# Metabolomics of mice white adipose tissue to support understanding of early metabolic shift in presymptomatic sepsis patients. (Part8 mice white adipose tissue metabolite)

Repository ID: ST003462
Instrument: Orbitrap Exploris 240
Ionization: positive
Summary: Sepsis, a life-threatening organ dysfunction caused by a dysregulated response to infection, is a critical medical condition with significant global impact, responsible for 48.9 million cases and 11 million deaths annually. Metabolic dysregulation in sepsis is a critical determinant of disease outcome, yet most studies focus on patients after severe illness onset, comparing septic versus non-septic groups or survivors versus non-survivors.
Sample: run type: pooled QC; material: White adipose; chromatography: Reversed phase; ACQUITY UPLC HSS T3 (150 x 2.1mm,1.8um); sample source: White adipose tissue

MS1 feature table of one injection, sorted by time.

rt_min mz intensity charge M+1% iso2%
6.88 109.101 4.6e5 - - -
6.89 582.659 5.2e5 - - -
6.89 364.224 4.0e5 - - -
6.89 571.319 3.2e5 - - -
6.89 149.023 2.5e5 - - -
6.89 372.259 2.1e5 - - -
6.90 680.819 5.9e5 - - -
6.90 245.150 5.8e5 - - -
6.90 140.107 4.8e5 - - -
6.90 95.085 3.8e5 - - -
6.90 648.329 3.3e5 - - -
6.90 785.852 2.3e5 - - -
6.90 763.748 2.2e5 - - -
6.90 130.159 1.8e5 - - -
6.91 309.181 6.0e5 - - -
6.91 726.171 5.7e5 - - -
6.91 726.105 5.0e5 - - -
6.91 690.125 4.9e5 - - -
6.91 702.619 4.1e5 - - -
6.91 689.967 3.5e5 - - -
6.91 712.964 3.0e5 - - -
6.91 751.142 2.9e5 - - -
6.93 548.647 7.6e5 3 103 -
6.93 267.168 6.2e5 - - -
6.93 234.134 5.0e5 - - -
6.93 822.976 3.7e5 - - -
6.93 604.812 3.4e5 - - -
6.93 548.326 2.9e5 - - -
6.93 680.945 2.5e5 - - -
6.93 690.190 2.4e5 - - -
6.93 211.133 1.9e5 - - -
6.94 702.718 4.2e5 - - -
6.94 777.934 3.6e5 - - -
6.94 680.725 3.5e5 - - -
6.94 707.561 2.7e5 - - -
6.94 742.374 2.4e5 - - -
6.95 733.086 6.7e5 3 124 -
6.95 662.856 4.5e5 2 119 -
6.95 652.607 4.2e5 - - -
6.95 169.086 2.2e5 - - -
6.95 664.008 1.9e5 - - -
6.96 379.249 6.1e5 - - -
6.96 498.804 5.4e5 2 55 -
6.96 294.179 4.4e5 - - -
6.96 227.175 4.3e5 - - -
6.97 834.792 5.2e5 3 139 -
6.97 430.265 3.4e5 - - -
6.97 115.075 2.6e5 - - -
6.98 279.170 5.4e5 - - -
6.98 231.135 4.0e5 - - -
6.99 401.262 7.9e5 - - -
6.99 763.860 3.7e5 - - -
6.99 709.306 3.0e5 - - -
6.99 679.119 1.9e5 - - -
6.99 141.102 1.0e5 - - -
7.00 763.786 7.8e5 - - -
7.00 765.170 7.2e5 - - -
7.00 765.094 6.4e5 - - -
7.00 763.021 6.4e5 1 44 87
7.00 767.473 5.9e5 - - -
7.00 902.382 5.9e5 - - -
7.00 831.345 5.9e5 - - -
7.00 831.428 5.6e5 - - -
7.00 767.318 5.1e5 - - -
7.00 831.179 4.6e5 3 93 -
7.00 767.551 4.3e5 - - -
7.00 712.866 4.3e5 - - -
7.00 366.237 3.8e5 - - -
7.00 827.432 3.7e5 - - -
7.00 831.595 3.6e5 - - -
7.00 828.516 3.4e5 3 177 -
7.00 828.766 3.3e5 - - -
7.00 904.108 3.3e5 - - -
7.00 906.830 3.1e5 - - -
7.00 661.683 3.0e5 - - -
7.00 831.681 2.2e5 - - -
7.00 829.019 2.2e5 - - -
7.00 281.196 1.7e5 - - -
7.00 213.160 1.7e5 - - -
7.00 304.175 1.4e5 - - -
7.01 535.804 8.2e5 2 71 -
7.01 423.275 7.8e5 2 46 -
7.01 299.110 6.4e5 - - -
7.01 708.660 6.1e5 - - -
7.01 831.262 5.6e5 2 51 -
7.01 828.684 5.4e5 - - -
7.01 767.702 5.2e5 - - -
7.01 764.940 5.0e5 - - -
7.01 826.521 4.8e5 - - -
7.01 417.250 4.7e5 - - -
7.01 828.600 4.5e5 3 78 -
7.01 277.128 3.8e5 - - -
7.01 712.798 3.3e5 - - -
7.01 195.099 2.8e5 - - -
7.01 197.079 2.5e5 - - -
7.01 712.727 2.3e5 - - -
7.01 904.199 2.0e5 - - -
7.01 157.086 1.8e5 - - -
7.01 88.968 1.6e5 - - -
7.01 167.091 1.5e5 - - -
7.01 153.091 1.5e5 - - -
7.01 72.081 1.5e5 - - -
7.01 140.107 1.2e5 - - -
7.03 227.212 6.4e5 - - -
7.03 116.107 2.4e5 - - -
7.04 778.431 3.3e5 3 131 -
7.04 212.176 2.7e5 - - -
7.04 474.291 2.5e5 - - -
7.04 84.960 2.2e5 - - -
7.04 779.437 2.2e5 - - -
7.04 249.170 1.1e5 - - -
7.04 231.159 1.0e5 - - -
7.05 445.288 8.0e5 2 44 -
7.05 277.158 7.5e5 - - -
7.05 376.225 3.9e5 - - -
7.05 111.117 3.0e5 - - -
7.05 69.070 2.2e5 - - -
7.05 725.077 1.5e5 3 130 -
7.05 99.044 1.5e5 - - -
7.05 87.044 1.4e5 - - -
7.05 123.055 9.1e4 - - -
7.06 203.121 6.4e5 - - -
7.06 364.233 4.8e5 - - -
7.06 480.251 3.0e5 - - -
7.06 141.091 2.9e5 - - -
7.06 213.110 2.8e5 - - -
7.06 158.118 2.5e5 - - -
7.06 225.110 1.2e5 - - -
7.06 611.820 1.1e5 - - -
7.06 221.138 1.0e5 - - -
7.06 84.044 1.0e5 - - -
7.06 271.115 9.3e4 - - -
7.07 467.302 7.8e5 2 47 -
7.07 378.239 4.0e5 - - -
7.07 453.344 3.7e5 - - -
7.07 123.080 1.7e5 - - -
7.07 347.204 1.2e5 - - -
7.07 201.112 1.2e5 - - -
7.07 673.089 9.1e4 - - -
7.07 120.102 8.0e4 - - -
7.08 325.222 5.4e5 1 15 -
7.08 165.091 1.9e5 - - -
7.08 771.063 1.5e5 - - -
7.08 342.250 8.4e4 - - -
7.09 489.315 8.1e5 2 47 -
7.09 769.243 7.2e5 1 37 15
7.09 770.426 5.7e5 - - -
7.09 846.067 5.4e5 - - -
7.09 540.304 4.9e5 - - -
7.09 846.166 4.8e5 - - -
7.09 845.966 4.5e5 2 53 -
7.09 769.062 4.4e5 - - -
7.09 770.517 4.2e5 - - -
7.09 705.224 3.6e5 1 68 -
7.09 605.614 3.3e5 - - -
7.09 706.309 3.1e5 - - -
7.09 506.830 2.8e5 - - -
7.09 768.970 2.8e5 - - -
7.09 605.363 2.8e5 - - -
7.09 818.947 2.6e5 - - -
7.09 705.140 2.6e5 - - -
7.09 769.517 2.4e5 - - -
7.09 845.766 2.4e5 2 135 -
7.09 769.607 2.3e5 - - -
7.09 705.057 2.2e5 3 122 -
7.09 939.850 2.0e5 - - -
7.09 143.107 1.7e5 - - -
7.09 744.865 1.3e5 - - -
7.09 770.970 1.3e5 - - -
7.09 847.669 1.3e5 - - -
7.09 774.416 1.1e5 - - -
7.09 744.954 1.1e5 - - -
7.09 199.133 1.0e5 - - -
7.09 131.961 8.1e4 - - -
7.10 769.152 5.8e5 - - -
7.10 88.021 5.3e5 - - -
7.10 845.866 4.4e5 - - -
7.10 769.335 4.0e5 - - -
7.10 770.608 3.9e5 - - -
7.10 770.336 3.8e5 - - -
7.10 827.434 3.7e5 2 89 -
7.10 769.425 3.5e5 - - -
7.10 819.246 3.0e5 - - -
7.10 770.700 2.9e5 - - -
7.10 771.150 2.8e5 - - -
7.10 847.469 2.7e5 - - -
7.10 706.476 2.4e5 - - -
7.10 744.770 2.4e5 - - -
7.10 819.149 2.2e5 - - -
7.10 847.567 2.1e5 2 66 -
7.10 847.368 2.1e5 - - -
7.10 281.184 2.1e5 - - -
7.10 819.047 2.0e5 - - -
7.10 818.847 1.8e5 2 86 -
7.10 846.368 1.8e5 - - -
7.10 939.739 1.8e5 - - -
7.10 847.268 1.8e5 - - -
7.10 909.941 1.7e5 - - -
7.10 449.276 1.6e5 - - -
7.10 806.814 1.4e5 - - -
